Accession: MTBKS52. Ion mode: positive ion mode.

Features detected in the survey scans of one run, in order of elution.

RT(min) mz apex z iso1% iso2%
15.59 598.533 1.8e1 - - -
15.59 156.991 1.3e1 - - -
15.59 741.646 1.0e1 - - -
15.60 593.587 3.5e1 - - -
15.60 605.575 3.4e1 - - -
15.60 600.547 3.2e1 - - -
15.60 532.482 3.0e1 - - -
15.60 507.469 1.4e1 - - -
15.60 726.654 1.2e1 - - -
15.60 454.433 1.2e1 - - -
15.61 540.542 5.4e1 - - -
15.61 624.644 3.7e1 - - -
15.61 572.518 3.1e1 - - -
15.61 537.521 2.7e1 - - -
15.61 598.621 2.5e1 - - -
15.62 660.645 4.3e1 - - -
15.62 638.661 3.9e1 - - -
15.62 607.588 3.4e1 - - -
15.62 555.574 2.6e1 - - -
15.62 413.269 2.5e1 - - -
15.62 730.698 1.5e1 - - -
15.62 713.653 1.2e1 - - -
15.63 484.481 2.9e1 - - -
15.63 670.624 2.4e1 - - -
15.63 569.580 2.2e1 - - -
15.63 734.727 1.7e1 - - -
15.63 643.595 1.6e1 - - -
15.63 515.345 1.5e1 - - -
15.63 505.256 1.1e1 - - -
15.63 113.963 1.0e1 - - -
15.64 650.662 4.1e1 - - -
15.64 553.556 3.4e1 - - -
15.64 690.691 3.0e1 - - -
15.64 607.601 3.0e1 - - -
15.64 635.626 2.8e1 - - -
15.64 584.508 1.6e1 - - -
15.64 720.737 1.5e1 - - -
15.64 243.888 4.9e1 - - -
15.64 630.590 3.8e1 - - -
15.64 589.558 3.2e1 - - -
15.64 666.670 2.9e1 - - -
15.64 702.686 2.8e1 - - -
15.64 528.546 2.5e1 - - -
15.64 668.621 2.4e1 - - -
15.64 615.567 1.9e1 - - -
15.64 504.448 1.7e1 - - -
15.65 582.601 5.1e1 1 40 -
15.65 612.640 2.0e1 - - -
15.65 530.466 1.2e1 - - -
15.65 167.989 1.1e1 - - -
15.65 244.887 1.0e1 - - -
15.66 618.594 5.4e1 - - -
15.66 520.490 4.2e1 - - -
15.66 664.671 4.0e1 - - -
15.66 605.586 3.7e1 - - -
15.66 692.690 3.6e1 - - -
15.66 496.486 3.5e1 - - -
15.66 142.990 3.2e1 - - -
15.66 597.614 2.5e1 - - -
15.66 653.662 1.8e1 - - -
15.66 583.503 1.2e1 - - -
15.67 338.339 5.3e1 - - -
15.67 579.566 4.1e1 - - -
15.67 563.534 3.0e1 - - -
15.67 619.584 2.6e1 - - -
15.67 712.672 2.0e1 - - -
15.68 406.332 5.1e1 - - -
15.68 534.502 4.7e1 - - -
15.68 619.422 1.7e1 - - -
15.69 427.301 2.8e1 - - -
15.69 572.509 2.7e1 - - -
15.69 611.628 2.3e1 - - -
15.69 679.705 1.8e1 - - -
15.69 495.466 1.5e1 - - -
15.69 507.474 1.4e1 - - -
15.69 101.964 1.1e1 - - -
15.69 672.638 3.9e1 - - -
15.69 644.616 3.3e1 - - -
15.69 507.273 2.5e1 - - -
15.69 700.660 2.5e1 1 52 -
15.69 575.531 2.4e1 - - -
15.69 527.535 2.4e1 - - -
15.69 647.628 2.3e1 - - -
15.69 691.701 2.1e1 - - -
15.69 492.456 1.6e1 - - -
15.69 186.146 1.2e1 - - -
15.70 520.481 3.3e1 - - -
15.70 584.587 3.0e1 - - -
15.70 498.507 2.9e1 - - -
15.70 631.602 2.9e1 - - -
15.70 589.547 2.8e1 - - -
15.70 663.652 2.6e1 - - -
15.70 136.021 1.5e1 - - -
15.70 559.371 1.2e1 - - -
15.71 610.630 4.2e1 - - -
15.71 567.575 4.0e1 - - -
15.71 605.574 3.1e1 - - -
15.71 537.514 2.5e1 - - -
15.71 704.707 2.5e1 - - -
15.71 561.524 2.3e1 - - -
15.71 571.500 1.7e1 - - -
15.71 731.730 1.2e1 - - -
15.71 499.504 1.0e1 - - -
15.72 678.691 3.6e1 - - -
15.72 541.539 3.4e1 - - -
15.72 642.599 3.2e1 - - -
15.72 637.644 3.2e1 - - -
15.72 470.463 2.0e1 - - -
15.72 693.717 1.6e1 - - -
15.72 519.468 1.5e1 - - -
15.72 599.536 1.3e1 - - -
15.73 583.590 2.9e1 - - -
15.73 651.657 2.6e1 - - -
15.73 100.958 1.6e1 - - -
15.73 497.497 1.1e1 - - -
15.74 648.637 5.7e1 - - -
15.74 243.887 5.3e1 - - -
15.74 574.539 4.5e1 - - -
15.74 182.963 4.3e1 - - -
15.74 686.654 3.0e1 - - -
15.74 721.582 1.1e1 - - -
15.75 588.542 4.7e1 - - -
15.75 591.570 4.0e1 - - -
15.75 573.393 3.4e1 1 36 -
15.75 413.267 3.3e1 - - -
15.75 670.628 2.5e1 - - -
15.75 103.960 1.9e1 - - -
15.75 597.617 1.9e1 - - -
15.75 602.561 5.3e1 - - -
15.75 646.625 5.0e1 - - -
15.75 581.585 4.4e1 - - -
15.75 508.479 3.6e1 - - -
15.75 579.555 3.6e1 - - -
15.75 603.556 2.9e1 - - -
15.75 103.955 2.1e1 - - -
15.75 724.665 1.5e1 - - -
15.76 510.493 5.0e1 - - -
15.76 186.978 4.3e1 - - -
15.76 591.563 3.6e1 - - -
15.76 555.553 2.5e1 - - -
15.76 615.560 2.2e1 - - -
15.77 706.714 2.8e1 - - -
15.77 523.504 2.7e1 - - -
15.77 482.473 2.3e1 - - -
15.77 486.351 1.3e1 - - -
15.77 478.430 1.1e1 - - -
15.78 565.544 4.2e1 - - -
15.78 633.605 3.2e1 - - -
15.78 600.544 3.1e1 - - -
15.78 561.513 2.9e1 - - -
15.78 617.573 2.6e1 - - -
15.78 659.617 2.6e1 - - -
15.78 558.499 2.4e1 - - -
15.78 694.706 2.3e1 - - -
15.78 527.535 2.3e1 - - -
15.78 679.682 2.3e1 - - -
15.78 518.473 2.1e1 - - -
15.78 645.603 2.0e1 - - -
15.78 182.194 1.9e1 - - -
15.78 186.149 1.3e1 - - -
15.79 588.552 5.1e1 - - -
15.79 553.549 4.1e1 - - -
15.79 551.533 3.7e1 - - -
15.79 649.640 3.4e1 - - -
15.79 570.586 2.9e1 - - -
15.79 556.571 2.4e1 - - -
15.79 484.483 2.4e1 - - -
15.79 533.478 1.7e1 - - -
15.79 716.191 1.2e1 - - -
15.80 522.500 5.5e1 - - -
15.80 395.216 4.5e1 - - -
15.80 512.509 3.7e1 - - -
15.80 520.487 3.2e1 - - -
15.80 626.553 2.8e1 - - -
15.80 413.260 2.6e1 - - -
15.80 427.304 2.2e1 - - -
15.80 511.510 2.0e1 - - -
15.80 499.508 1.2e1 - - -
15.80 526.531 4.3e1 - - -
15.80 145.956 2.9e1 - - -
15.80 706.695 2.4e1 - - -
15.80 542.561 2.3e1 - - -
15.80 643.604 2.2e1 - - -
15.80 524.401 1.9e1 - - -
15.80 140.959 1.3e1 - - -
15.81 529.377 4.5e1 - - -
15.81 593.581 3.8e1 - - -
15.81 243.885 3.8e1 - - -
15.81 661.644 2.5e1 - - -
15.81 728.708 2.4e1 - - -
15.81 716.699 2.2e1 - - -
15.82 616.573 4.7e1 - - -
15.82 510.503 4.5e1 - - -
15.82 647.625 3.2e1 - - -
15.82 586.529 2.8e1 - - -
15.82 537.508 2.6e1 - - -
15.82 535.498 2.5e1 - - -
15.82 464.413 2.1e1 - - -
15.82 500.515 1.9e1 - - -
15.82 730.738 1.8e1 - - -
